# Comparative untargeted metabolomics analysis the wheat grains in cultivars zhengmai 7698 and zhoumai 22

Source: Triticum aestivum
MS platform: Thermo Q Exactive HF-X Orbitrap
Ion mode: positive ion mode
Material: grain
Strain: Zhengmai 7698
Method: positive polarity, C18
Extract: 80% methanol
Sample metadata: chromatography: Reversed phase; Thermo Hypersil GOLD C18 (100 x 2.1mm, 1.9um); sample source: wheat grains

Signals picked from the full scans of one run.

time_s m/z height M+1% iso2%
17 113.0236 3.3e6 - -
18 107.0494 3.6e6 - -
22 113.0236 3.4e6 - -
28 127.0390 5.3e6 - -
28 113.0236 3.3e6 - -
31 248.9008 2.5e7 - -
31 193.0009 2.4e7 - -
31 280.9269 2.2e7 - -
31 123.0443 2.1e7 8 -
31 118.9642 2.1e7 - -
31 123.9829 2.0e7 - -
31 152.9695 1.8e7 - -
31 281.9123 1.8e7 - -
31 149.9721 1.7e7 - -
31 182.9955 1.7e7 - -
31 197.0111 1.5e7 - -
31 106.9642 1.3e7 - -
31 104.1075 1.3e7 - -
31 191.1183 1.3e7 16 -
31 170.9781 1.2e7 - -
31 199.0115 1.2e7 - -
31 207.1132 1.0e7 13 -
31 336.9314 9.8e6 - -
31 260.9213 9.3e6 - -
31 194.9964 9.2e6 - -
31 266.9099 8.2e6 - -
31 154.9648 7.8e6 - -
31 124.9727 7.4e6 - -
31 322.9523 7.3e6 - -
31 168.0081 7.1e6 - -
31 177.9929 7.0e6 - -
31 234.9219 6.4e6 - -
31 322.9158 6.3e6 - -
31 108.9596 6.1e6 - -
31 165.0209 6.0e6 - -
31 167.9830 4.8e6 - -
31 175.9851 4.8e6 - -
31 308.9352 4.8e6 - -
31 195.0170 4.7e6 - -
31 179.0366 4.3e6 - -
